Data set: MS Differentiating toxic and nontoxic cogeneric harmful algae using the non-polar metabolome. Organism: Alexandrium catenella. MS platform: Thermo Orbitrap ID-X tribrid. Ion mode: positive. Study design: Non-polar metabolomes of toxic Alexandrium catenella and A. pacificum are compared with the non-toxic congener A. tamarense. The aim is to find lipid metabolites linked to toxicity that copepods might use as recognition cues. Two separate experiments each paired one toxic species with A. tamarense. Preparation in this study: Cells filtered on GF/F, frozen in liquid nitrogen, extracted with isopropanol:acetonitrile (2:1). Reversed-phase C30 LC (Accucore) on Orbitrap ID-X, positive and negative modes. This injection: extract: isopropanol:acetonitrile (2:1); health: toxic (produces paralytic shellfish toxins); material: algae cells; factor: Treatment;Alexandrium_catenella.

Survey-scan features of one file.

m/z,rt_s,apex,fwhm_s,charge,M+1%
864.586,272,3.6e5,3,1,53
613.483,273,4.0e6,5,1,37
1247.940,273,3.5e6,6,1,82
720.562,273,3.2e6,3,1,33
850.617,273,2.3e6,4,1,55
595.472,273,2.0e6,5,1,43
285.242,273,1.9e6,5,1,27
652.442,273,6.8e5,6,1,24
682.541,273,4.7e5,4,1,29
587.467,273,4.2e5,5,-,-
1463.092,273,4.0e5,3,1,83
1060.802,273,7.6e5,5,1,71
750.586,273,3.8e5,4,1,66
391.284,274,2.0e6,45,-,-
756.599,274,1.4e6,6,1,56
660.577,274,5.4e5,4,1,36
1072.307,274,4.0e5,3,1,96
511.556,274,8.2e5,6,1,33
691.523,274,4.2e5,6,1,26
921.574,274,3.5e5,6,1,57
703.452,275,4.6e5,8,1,67
625.552,275,4.2e5,6,1,47
649.515,276,5.8e5,6,1,55
469.509,276,4.0e5,7,1,32
610.184,276,9.2e5,5,1,50
694.573,276,8.3e5,6,1,45
736.620,276,5.0e5,6,1,52
430.380,276,3.7e5,5,-,-
774.609,277,1.7e6,4,1,53
593.525,277,7.7e5,6,-,-
905.698,277,6.4e5,4,1,68
1364.008,277,5.8e5,4,1,84
667.598,277,5.3e5,5,1,40
671.497,277,4.3e5,6,1,42
339.289,277,4.2e5,6,1,29
1129.685,278,2.6e6,4,1,67
656.525,278,2.0e6,5,1,40
754.619,278,1.9e6,4,1,49
638.583,278,6.9e5,6,1,48
780.635,278,4.8e5,6,1,51
684.556,278,4.1e5,6,1,45
431.384,278,3.5e5,13,-,-
661.480,278,5.7e5,6,1,43
615.507,278,5.5e5,4,-,-
797.589,279,1.1e6,4,1,50
772.594,279,1.0e6,6,1,52
756.556,279,9.6e5,5,1,61
784.588,279,4.3e5,5,1,54
806.614,279,7.1e5,4,1,53
737.512,280,9.7e5,4,1,53
760.588,280,9.3e5,4,1,55
537.572,280,4.0e5,4,1,46
732.556,281,2.3e6,5,1,51
550.629,281,2.2e6,4,1,39
450.467,281,1.7e6,4,1,31
649.588,282,2.5e6,4,1,44
705.651,282,8.8e5,5,1,43
1208.053,282,6.2e5,3,1,67
1230.035,282,6.0e5,4,1,79
1054.653,283,3.5e6,6,1,64
691.635,283,1.6e6,4,1,49
1138.956,283,1.5e6,3,1,73
762.573,283,1.1e6,4,1,45
413.266,283,6.1e5,13,1,31
705.518,283,3.6e5,4,2,81
535.433,283,2.7e6,4,1,33
1047.877,283,2.0e6,3,1,68
530.478,283,7.5e5,3,1,27
958.677,283,4.5e5,4,1,62
1028.755,284,4.9e5,6,1,65
476.463,284,4.3e5,2,-,-
780.577,284,3.9e5,6,-,-
843.755,285,7.0e5,5,1,64
987.904,285,6.8e5,4,1,68
788.589,286,7.3e5,6,1,51
511.531,286,3.5e5,4,1,39
497.515,286,9.0e5,5,1,39
905.949,287,3.9e6,4,1,63
498.536,287,2.7e6,5,1,31
475.460,287,1.8e6,5,1,30
526.567,287,1.0e6,4,1,34
993.053,287,8.7e5,3,1,72
814.604,287,4.3e5,6,-,-
568.614,287,3.5e5,4,1,41
682.541,287,3.3e6,4,1,48
687.496,287,1.0e6,4,1,48
611.465,287,8.2e5,4,1,48
710.572,287,5.9e5,4,1,47
806.591,287,4.4e5,6,1,65
880.666,288,6.7e5,5,1,47
606.509,288,1.7e6,5,1,43
1203.029,288,1.0e6,2,1,69
936.662,288,3.8e5,4,1,50
1583.144,289,6.4e5,3,1,90
1137.906,289,5.6e5,3,1,52
616.551,289,4.5e5,4,-,-
566.598,289,4.2e5,4,-,-
1273.911,289,4.7e5,3,1,112
580.614,289,3.9e5,3,-,-
711.521,290,1.1e6,7,-,-
722.510,290,5.0e5,6,-,-
791.549,290,3.7e5,8,-,-
1141.940,290,7.9e5,4,1,94
479.494,291,1.6e6,6,1,34
1398.990,291,1.5e6,5,1,116
1369.938,291,1.0e6,4,-,-
792.606,291,8.3e5,6,1,48
1294.972,291,6.6e5,3,1,87
1384.974,291,4.0e5,4,1,71
1040.682,291,3.8e5,4,1,57
1347.882,292,3.8e6,4,1,99
637.480,292,4.8e5,8,1,66
1325.901,292,4.2e5,4,1,82
749.539,292,3.5e5,4,-,-
707.492,292,3.1e6,7,-,-
1299.927,292,1.2e6,5,1,76
721.507,292,9.3e5,7,-,-
173.448,292,7.4e5,6,-,-
706.496,292,7.0e5,4,-,-
694.496,292,5.9e5,5,1,45
777.569,292,3.8e5,3,-,-
722.527,293,1.1e6,7,1,56
808.630,293,4.9e5,4,1,55
1075.713,293,4.7e5,5,-,-
758.572,294,3.8e5,5,-,-
1162.870,296,6.6e5,5,1,81
964.666,297,1.3e6,14,1,71
870.682,297,1.2e6,4,1,57
984.692,297,5.3e5,5,1,56
1068.786,297,4.7e5,4,1,76
1054.771,298,5.5e5,6,1,74
582.509,298,7.3e5,8,1,42
587.465,298,4.9e5,4,1,37
786.609,299,1.4e6,4,1,47
492.405,299,7.8e5,19,-,-
791.565,299,4.1e5,4,1,42
479.494,299,1.1e6,6,1,36
580.614,299,7.2e5,6,1,38
566.598,300,1.1e6,6,1,38
682.541,300,6.6e5,6,1,48
656.525,301,4.0e5,7,1,44
413.266,302,7.8e5,22,1,27
969.622,302,5.6e5,12,1,63
992.697,302,6.2e5,12,1,70
669.614,303,5.2e5,6,1,39
627.567,303,3.9e5,6,1,39
802.604,304,1.1e6,5,1,49
660.556,304,3.5e5,6,1,51
632.525,305,2.4e6,6,1,45
637.480,305,1.1e6,5,1,45
437.345,306,4.5e5,19,-,-
696.650,306,4.0e5,5,1,51
478.389,307,1.6e6,19,-,-
828.620,307,5.9e5,5,1,53
416.373,308,5.4e5,18,-,-
658.541,309,2.3e6,4,1,46
663.496,309,7.1e5,5,1,42
620.682,309,5.2e5,5,1,43
688.197,309,4.5e5,4,1,36
572.525,309,4.5e5,4,1,37
606.546,309,3.9e5,7,1,50
712.234,309,3.6e5,4,1,46
479.392,310,5.0e5,19,-,-
708.512,310,7.5e5,6,1,48
663.454,310,5.6e5,6,1,55
1139.809,312,7.4e5,4,1,80
1162.885,313,3.8e5,3,1,75
971.636,313,3.5e5,8,-,-
892.666,314,4.9e5,13,1,65
869.590,314,4.6e5,11,1,61
1134.854,314,4.4e5,6,1,97
624.640,314,1.7e6,4,1,48
582.593,314,1.1e6,4,1,40
926.708,314,8.1e5,4,1,54
1068.669,314,4.1e5,6,-,-
537.535,315,2.5e6,4,1,39
638.656,315,1.7e6,4,1,39
1519.154,315,9.1e5,4,1,121
795.594,315,8.2e5,5,1,32
1080.786,315,7.4e5,5,1,63
1038.739,315,5.6e5,4,1,68
1813.359,315,4.3e5,3,1,55
978.595,315,4.1e5,7,-,-
335.258,315,3.9e5,5,1,21
636.556,316,1.4e6,4,1,49
1010.708,316,1.3e6,4,1,53
1094.802,316,4.3e5,6,1,106
1069.672,316,3.6e5,4,1,36
591.498,317,2.1e6,4,1,39
573.488,317,1.6e6,4,1,45
629.454,317,6.2e5,4,1,37
313.274,317,4.7e5,5,1,26
522.597,317,4.6e5,4,-,-
794.591,317,1.5e6,6,-,-
864.635,317,1.0e6,7,1,65
933.520,317,4.7e5,3,-,-
1815.212,318,2.3e6,3,1,126
720.590,318,2.1e6,5,1,42
799.605,318,1.9e6,4,1,49
1500.029,318,6.9e5,3,1,117
